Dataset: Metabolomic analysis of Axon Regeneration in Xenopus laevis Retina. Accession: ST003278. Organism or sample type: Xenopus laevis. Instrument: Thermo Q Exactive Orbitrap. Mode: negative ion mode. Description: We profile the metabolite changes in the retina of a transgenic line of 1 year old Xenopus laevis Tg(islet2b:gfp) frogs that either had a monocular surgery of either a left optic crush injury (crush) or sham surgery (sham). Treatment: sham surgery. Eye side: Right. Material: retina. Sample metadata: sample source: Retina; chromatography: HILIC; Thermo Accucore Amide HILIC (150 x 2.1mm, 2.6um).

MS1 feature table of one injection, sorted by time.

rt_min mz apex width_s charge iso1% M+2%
2.89 200.119 2.6e5 4 1 14 -
2.89 135.030 2.2e5 4 1 6 -
2.89 205.839 2.2e5 4 - - -
2.89 207.836 2.1e5 4 - - -
2.89 336.078 2.0e5 4 1 14 -
2.89 146.965 1.8e5 4 - - -
2.89 136.862 1.7e5 4 - - -
2.89 155.873 1.5e5 4 - - -
2.89 173.084 1.3e5 4 1 13 -
2.89 178.977 1.2e5 15 - - -
2.89 129.975 1.2e5 4 - - -
2.89 190.928 1.2e5 4 - - -
2.89 257.819 1.1e5 4 - - -
2.89 255.822 1.1e5 4 - - -
2.89 352.073 1.0e5 4 1 13 -
2.89 128.959 8.3e4 4 - - -
2.89 391.190 8.1e4 4 1 22 -
2.89 137.008 7.9e4 3 - - -
2.89 186.001 7.7e4 5 - - -
2.89 68.994 7.5e4 20 - - -
2.89 277.131 7.4e4 5 1 17 -
2.89 386.075 7.3e4 5 1 14 -
2.89 119.946 7.1e4 4 - - -
2.89 180.973 7.0e4 4 - - -
2.89 328.128 6.9e4 4 1 19 -
2.89 178.815 6.8e4 4 - - -
2.89 148.007 6.7e4 4 - - -
2.89 249.100 6.5e4 5 1 15 -
2.89 209.834 6.5e4 4 - - -
2.89 263.115 6.4e4 5 - - -
2.89 176.817 5.6e4 4 - - -
2.89 123.901 5.4e4 4 - - -
2.89 136.861 5.4e4 4 - - -
2.89 381.161 5.3e4 4 1 22 35
2.89 260.141 5.3e4 4 1 15 -
2.89 156.056 5.2e4 4 - - -
2.89 232.109 5.1e4 5 1 12 -
2.89 157.871 4.9e4 5 - - -
2.89 314.113 4.8e4 4 - - -
2.89 248.961 4.7e4 4 - - -
2.89 236.081 4.7e4 4 1 15 -
2.89 300.097 4.6e4 4 - - -
2.89 226.824 4.5e4 5 - - -
2.89 167.931 4.3e4 4 - - -
2.89 181.036 4.3e4 5 - - -
2.89 144.991 4.3e4 23 - - -
2.89 220.814 4.3e4 4 - - -
2.89 246.125 4.2e4 5 - - -
2.89 135.970 4.2e4 4 - - -
2.89 203.799 4.1e4 5 - - -
2.89 194.988 3.9e4 9 - - -
2.89 180.899 3.8e4 4 - - -
2.89 185.865 3.8e4 4 - - -
2.89 436.072 3.7e4 4 1 16 -
2.89 164.004 3.4e4 5 - - -
2.89 219.855 3.1e4 4 - - -
2.89 259.817 3.1e4 4 - - -
2.89 191.000 3.0e4 5 - - -
2.89 170.870 3.0e4 4 - - -
2.89 221.852 2.9e4 5 - - -
2.89 252.014 2.8e4 4 - - -
2.89 138.859 2.8e4 4 - - -
2.89 146.938 2.7e4 4 - - -
2.89 408.180 2.7e4 4 1 30 -
2.89 418.081 2.7e4 4 - - -
2.89 208.988 2.6e4 6 - - -
2.89 228.994 2.4e4 5 - - -
2.89 212.884 2.3e4 5 - - -
2.89 300.980 2.2e4 10 - - -
2.89 250.112 2.1e4 5 1 22 35
2.89 231.071 2.0e4 4 - - -
2.89 159.878 2.0e4 4 - - -
2.89 121.943 2.0e4 4 - - -
2.89 219.091 2.0e4 4 - - -
2.89 118.004 2.0e4 5 - - -
2.89 159.869 2.0e4 4 - - -
2.89 287.078 1.9e4 4 - - -
2.89 125.898 1.8e4 4 - - -
2.89 222.080 1.8e4 5 - - -
2.89 231.810 1.8e4 4 - - -
2.89 171.007 1.8e4 7 - - -
2.89 422.231 1.7e4 4 - - -
2.89 264.136 1.7e4 4 - - -
2.89 153.991 1.7e4 5 - - -
2.89 236.096 1.7e4 5 - - -
2.89 110.999 1.6e4 5 - - -
2.89 105.959 1.6e4 7 - - -
2.89 222.811 1.6e4 5 - - -
2.89 118.014 1.6e4 5 - - -
2.89 325.185 1.6e4 5 - - -
2.89 298.097 1.6e4 5 - - -
2.89 316.948 1.6e4 4 - - -
2.89 177.844 1.5e4 4 - - -
2.89 169.928 1.5e4 4 - - -
2.89 213.883 1.5e4 4 - - -
2.89 311.169 1.4e4 4 - - -
2.89 438.244 1.4e4 5 - - -
2.89 172.867 1.4e4 4 - - -
2.89 318.088 1.4e4 5 - - -
2.89 203.844 1.4e4 5 - - -
2.89 163.846 1.4e4 5 - - -
2.89 231.932 1.4e4 4 - - -
2.89 203.018 1.3e4 4 - - -
2.89 224.909 1.3e4 5 - - -
2.89 179.902 1.3e4 4 - - -
2.89 180.813 1.3e4 4 - - -
2.89 240.902 1.3e4 6 - - -
2.89 179.841 1.3e4 4 - - -
2.89 124.983 1.3e4 5 - - -
2.89 233.809 1.3e4 4 - - -
2.89 143.864 1.3e4 4 - - -
2.89 166.833 1.3e4 4 - - -
2.89 273.827 1.2e4 4 - - -
2.89 206.921 1.2e4 4 - - -
2.89 182.896 1.2e4 4 - - -
2.89 186.897 1.2e4 4 - - -
2.89 104.953 1.2e4 5 - - -
2.89 121.003 1.2e4 5 - - -
2.89 161.875 1.2e4 4 - - -
2.89 206.789 1.1e4 4 - - -
2.89 321.103 1.1e4 5 - - -
2.89 142.896 1.1e4 4 - - -
2.89 186.864 1.1e4 4 - - -
2.89 126.921 1.1e4 4 - - -
2.89 145.949 1.0e4 6 - - -
2.89 161.849 1.0e4 5 - - -
2.89 433.236 1.0e4 5 - - -
2.89 281.126 1.0e4 4 - - -
2.89 204.791 1.0e4 4 - - -
2.89 223.849 1.0e4 7 - - -
2.89 127.896 9.8e3 4 - - -
2.89 264.935 9.7e3 6 - - -
2.89 196.947 9.7e3 3 - - -
2.89 138.019 9.2e3 4 - - -
2.89 130.956 9.0e3 5 - - -
2.89 284.081 8.9e3 4 - - -
2.89 518.075 8.8e3 5 - - -
2.89 179.840 8.6e3 7 - - -
2.89 486.069 8.5e3 6 - - -
2.89 131.035 8.3e3 5 - - -
2.89 339.200 8.2e3 4 - - -
2.89 75.007 8.2e3 5 - - -
2.89 87.725 8.2e3 4 - - -
2.89 536.065 8.1e3 6 - - -
2.89 158.072 7.4e3 4 - - -
2.89 378.125 7.1e3 4 - - -
2.89 305.964 7.0e3 4 - - -
2.89 157.862 6.9e3 5 - - -
2.89 87.728 6.8e3 9 - - -
2.89 181.837 6.6e3 4 - - -
2.89 432.097 6.5e3 7 - - -
2.89 498.281 6.4e3 6 - - -
2.89 117.020 6.3e3 5 - - -
2.89 308.171 6.0e3 4 - - -
2.89 332.123 5.9e3 4 - - -
2.89 182.810 5.8e3 4 - - -
2.91 241.899 7.2e4 5 - - -
2.91 94.003 1.1e4 5 - - -
2.91 225.796 1.0e4 5 - - -
2.91 200.998 8.6e3 6 - - -
2.91 308.982 7.6e3 6 - - -
2.91 251.846 6.8e3 6 - - -
2.96 158.990 1.9e5 4 - - -
2.98 134.865 1.4e5 3 - - -
2.98 135.970 2.6e4 4 - - -
3.01 144.991 4.2e4 7 - - -
3.03 84.950 1.4e5 4 - - -
3.03 82.971 1.4e5 12 - - -
3.03 105.018 7.9e4 4 - - -
3.03 381.161 3.6e4 12 1 21 -
3.03 112.982 2.0e4 6 - - -
3.03 220.100 2.0e4 12 - - -
3.03 88.003 1.9e4 4 - - -
3.03 234.988 1.3e4 6 - - -
3.03 199.799 1.0e4 9 - - -
3.03 195.817 8.5e3 13 - - -
3.03 372.130 7.8e3 12 - - -
3.03 509.289 7.6e3 9 - - -
3.03 203.018 6.7e3 9 - - -
3.03 300.032 6.6e3 9 - - -
3.05 245.989 7.5e3 8 - - -
3.07 129.975 4.5e4 6 - - -
3.07 172.076 8.5e3 9 - - -
3.08 112.982 2.8e4 12 - - -
3.08 172.941 6.3e3 6 - - -
3.10 256.050 3.1e5 9 1 9 -
3.10 151.025 2.3e5 7 1 7 -
3.10 255.822 9.7e4 8 - - -
3.10 257.819 9.2e4 7 - - -
3.10 214.022 6.5e4 7 - - -
3.10 259.817 2.7e4 9 - - -
3.10 197.031 2.5e4 8 - - -
3.10 137.008 2.3e4 12 - - -
3.10 102.956 1.8e4 4 - - -
3.10 105.959 1.7e4 13 - - -
3.10 392.193 1.4e4 8 - - -
3.10 220.098 9.4e3 9 - - -
3.10 136.034 7.6e3 12 - - -
3.10 131.989 6.5e3 12 - - -
3.10 87.729 6.3e3 12 - - -
